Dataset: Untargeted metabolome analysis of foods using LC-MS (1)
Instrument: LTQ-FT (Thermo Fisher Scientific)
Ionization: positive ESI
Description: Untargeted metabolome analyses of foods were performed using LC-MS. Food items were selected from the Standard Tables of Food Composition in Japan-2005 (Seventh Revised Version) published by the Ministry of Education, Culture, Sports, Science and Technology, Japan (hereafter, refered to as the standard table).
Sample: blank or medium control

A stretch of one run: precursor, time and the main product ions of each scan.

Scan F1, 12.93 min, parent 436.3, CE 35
391.1 100

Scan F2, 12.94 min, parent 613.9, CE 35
248.2 26
479.3 37
567.0 25
575.5 100
596.0 75

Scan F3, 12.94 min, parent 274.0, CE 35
110.0 68
150.1 33
217.2 75
228.1 52
229.2 22
230.9 12
232.0 47
232.7 100
245.3 10
251.1 48
255.1 41
256.1 53
257.1 15

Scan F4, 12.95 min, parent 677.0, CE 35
393.2 12
562.6 100
613.9 44
628.7 49
676.7 78
677.3 34

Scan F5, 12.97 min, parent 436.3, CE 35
202.8 1
260.9 3
279.1 1
332.1 3
391.0 100
392.9 2
395.0 2
417.7 1
419.1 2
421.5 1
423.4 2
426.9 3

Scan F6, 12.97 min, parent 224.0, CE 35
124.9 2
151.9 2
175.2 2
178.1 4
182.2 6
182.9 100
192.9 5
196.3 2
200.9 3
203.9 1
206.4 9
207.0 27
208.1 6

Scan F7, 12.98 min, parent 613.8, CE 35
423.4 13
493.2 29
568.8 23
578.6 100

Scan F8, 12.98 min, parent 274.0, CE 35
103.2 8
149.3 16
164.1 12
199.4 11
201.1 51
203.3 25
209.7 17
215.1 34
231.3 8
232.4 50
233.1 81
242.1 15
245.6 28
246.3 15
251.0 21
253.5 54
255.9 100
256.8 76
259.5 53
264.8 48

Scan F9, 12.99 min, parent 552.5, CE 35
301.4 29
492.6 100
506.2 39
524.8 47
531.9 20
533.1 24
533.8 79
534.4 79

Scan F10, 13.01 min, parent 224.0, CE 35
174.9 3
178.0 6
179.2 2
182.9 100
200.9 12
207.0 55

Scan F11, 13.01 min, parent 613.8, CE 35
228.9 34
327.1 38
357.5 23
480.7 21
510.0 21
572.3 25
595.9 100
602.5 29

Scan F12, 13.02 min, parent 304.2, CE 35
183.2 14
193.1 2
199.1 4
211.0 6
218.9 3
242.8 4
246.1 2
257.8 6
259.2 3
262.9 50
264.0 21
276.2 16
281.0 9
281.7 4
286.1 45
286.9 100
292.1 17

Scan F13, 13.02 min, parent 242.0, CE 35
97.1 2
109.2 9
109.9 3
123.3 1
142.5 1
156.1 2
169.7 1
183.9 1
197.4 3
199.6 7
200.8 100
210.0 7
218.7 2
221.0 2
221.9 1
223.0 3
224.2 7
225.2 1

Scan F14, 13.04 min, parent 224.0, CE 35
81.0 3
117.0 1
139.6 1
142.1 1
145.5 2
153.1 3
164.9 2
167.9 1
178.2 3
179.7 2
182.9 100
193.0 2
196.2 3
200.8 7
204.1 2
205.0 3
206.0 5
207.1 59
208.2 2
209.4 8
224.1 3

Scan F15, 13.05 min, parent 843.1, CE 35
546.3 100
673.2 71
790.2 96

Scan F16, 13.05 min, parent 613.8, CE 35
460.5 32
558.0 45
572.4 100
592.7 66

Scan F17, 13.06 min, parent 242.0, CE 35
71.1 2
149.4 7
156.0 6
170.9 2
181.1 1
186.0 2
200.9 100
205.1 4
210.1 9
224.0 13
225.0 1
229.3 3

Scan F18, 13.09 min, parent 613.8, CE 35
324.6 100
567.3 85
578.8 48
585.2 38
586.4 40
597.4 22
600.2 68
605.4 51

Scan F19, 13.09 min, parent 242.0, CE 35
83.7 3
109.0 2
114.0 2
116.2 2
120.9 1
124.1 2
135.1 7
141.0 1
154.8 1
183.1 2
196.0 3
197.0 2
200.9 100
205.2 2
209.7 5
210.5 2
219.1 4
222.0 5
224.1 19
227.1 2
242.3 1

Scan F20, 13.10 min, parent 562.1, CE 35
372.7 33
410.3 37
434.7 19
437.9 20
485.7 30
503.1 36
520.4 21
526.3 100
530.9 35
533.4 15
534.9 12
541.8 47
544.4 11
548.3 19

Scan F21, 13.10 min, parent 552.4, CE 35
515.6 100
535.4 79

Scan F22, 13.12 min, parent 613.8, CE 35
193.1 54
227.9 33
331.0 21
548.4 39
549.8 21
567.1 100
578.1 35
587.5 23
595.4 21
613.6 21

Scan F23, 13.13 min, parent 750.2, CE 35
273.4 36
454.6 26
643.5 29
711.2 51
713.9 77
720.5 38
735.8 100

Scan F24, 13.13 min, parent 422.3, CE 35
244.5 4
289.9 9
320.0 5
386.3 15
390.9 100
407.3 4

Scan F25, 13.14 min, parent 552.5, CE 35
534.9 79
552.9 100

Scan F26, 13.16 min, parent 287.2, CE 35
174.9 26
189.1 42
199.1 73
225.0 76
241.3 18
241.9 33
246.1 64
254.9 14
258.2 19
266.4 75
269.4 100
271.1 29

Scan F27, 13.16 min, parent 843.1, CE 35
545.1 70
824.6 100

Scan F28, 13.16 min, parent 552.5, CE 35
302.0 40
384.0 26
439.0 43
469.1 73
480.7 100
505.0 81
552.7 56

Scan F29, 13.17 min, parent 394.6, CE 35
207.2 18
263.2 18
276.8 30
280.4 22
282.5 37
293.3 46
297.2 40
309.2 63
350.0 70
353.0 41
354.2 41
362.8 54
367.0 100
376.3 22
377.0 15
394.6 15

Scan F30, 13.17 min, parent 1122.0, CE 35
448.6 4
546.2 2
678.0 6
758.2 2
766.0 15
778.0 6
788.1 8
790.2 3
791.5 2
858.0 7
873.9 3
878.0 50
879.1 7
890.1 54
891.2 5
970.1 11
990.1 100
991.1 17
1008.2 4
1076.2 2
1093.9 6
1122.1 54
